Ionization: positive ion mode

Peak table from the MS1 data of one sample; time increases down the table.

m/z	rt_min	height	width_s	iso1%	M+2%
484.484	16.29	4.3e1	19	-	-
533.487	16.29	3.1e1	6	-	-
103.958	16.29	2.5e1	26	-	-
497.482	16.29	2.4e1	4	-	-
141.985	16.29	2.2e1	5	-	-
111.515	16.29	2.1e1	5	-	-
471.335	16.29	2.0e1	12	-	-
112.518	16.29	1.5e1	7	-	-
672.637	16.30	5.6e1	7	-	-
569.570	16.30	4.8e1	4	-	-
704.692	16.30	4.8e1	8	-	-
700.673	16.30	4.1e1	6	-	-
682.644	16.30	3.8e1	4	-	-
694.703	16.30	3.5e1	7	-	-
443.332	16.30	2.6e1	5	-	-
566.888	16.30	2.5e1	9	-	-
341.265	16.30	2.0e1	12	-	-
149.935	16.30	1.3e1	8	-	-
678.688	16.30	5.2e1	5	-	-
355.277	16.30	2.4e1	4	-	-
744.699	16.30	2.0e1	7	-	-
652.659	16.31	7.0e1	11	-	-
702.672	16.31	4.3e1	11	-	-
706.717	16.31	4.0e1	14	-	-
313.233	16.31	2.3e1	6	-	-
633.615	16.32	5.9e1	12	-	-
184.984	16.32	5.1e1	5	-	-
629.564	16.32	4.5e1	7	-	-
601.543	16.32	3.7e1	3	-	-
693.697	16.32	3.3e1	5	-	-
732.732	16.32	2.8e1	3	-	-
699.643	16.32	2.3e1	6	-	-
486.498	16.32	2.1e1	6	-	-
401.937	16.32	1.6e1	4	-	-
526.535	16.33	7.3e1	5	45	-
579.559	16.33	7.1e1	3	-	-
560.513	16.33	6.1e1	5	-	-
496.486	16.33	6.1e1	8	-	-
589.534	16.33	4.6e1	6	-	-
642.584	16.33	4.4e1	5	-	-
139.987	16.33	3.6e1	11	-	-
703.685	16.33	2.9e1	3	-	-
705.697	16.33	2.8e1	4	-	-
102.088	16.33	2.2e1	7	-	-
465.350	16.33	1.7e1	6	-	-
170.095	16.33	1.6e1	5	-	-
727.672	16.33	1.6e1	7	-	-
621.606	16.34	6.7e1	15	-	-
591.559	16.34	6.7e1	15	-	-
146.982	16.34	4.6e1	33	-	-
583.592	16.34	4.4e1	4	-	-
413.267	16.34	4.2e1	7	-	-
639.657	16.34	4.0e1	7	-	-
573.515	16.34	3.0e1	2	-	-
584.618	16.34	3.0e1	3	-	-
543.446	16.34	1.4e1	7	-	-
574.525	16.35	7.3e1	17	-	-
534.496	16.35	6.7e1	19	-	-
609.614	16.35	6.2e1	7	-	-
647.623	16.35	5.8e1	21	-	-
701.663	16.35	3.4e1	9	-	-
533.470	16.35	3.0e1	6	-	-
470.467	16.35	2.6e1	8	-	-
623.619	16.35	6.2e1	6	-	-
577.539	16.35	5.6e1	8	-	-
657.591	16.35	3.9e1	5	-	-
518.463	16.35	3.3e1	3	-	-
547.488	16.35	3.2e1	3	-	-
421.325	16.35	1.7e1	4	-	-
522.496	16.36	7.2e1	5	-	-
567.556	16.36	6.8e1	4	-	-
605.583	16.36	5.5e1	12	-	-
659.624	16.36	5.0e1	15	-	-
556.575	16.36	4.9e1	8	-	-
539.529	16.36	4.9e1	13	-	-
484.479	16.36	3.5e1	5	-	-
687.656	16.36	2.8e1	4	-	-
521.487	16.36	2.7e1	3	-	-
712.659	16.36	2.5e1	4	-	-
468.449	16.36	2.4e1	5	-	-
474.323	16.36	1.9e1	5	-	-
304.975	16.36	1.3e1	6	-	-
635.619	16.37	6.4e1	3	-	-
338.345	16.37	4.3e1	4	-	-
572.510	16.37	4.1e1	7	-	-
669.605	16.37	3.1e1	9	-	-
627.649	16.37	1.5e1	5	-	-
588.547	16.38	7.2e1	19	-	-
642.588	16.38	5.0e1	4	-	-
434.343	16.38	2.2e1	3	-	-
526.421	16.38	1.4e1	6	-	-
702.676	16.39	4.4e1	4	71	-
555.568	16.39	4.4e1	8	-	-
665.676	16.39	3.7e1	7	-	-
559.498	16.39	2.9e1	5	-	-
393.303	16.39	1.8e1	7	-	-
502.438	16.39	1.8e1	4	-	-
186.985	16.39	1.6e1	14	-	-
560.513	16.40	7.1e1	10	-	-
524.513	16.40	7.1e1	5	-	-
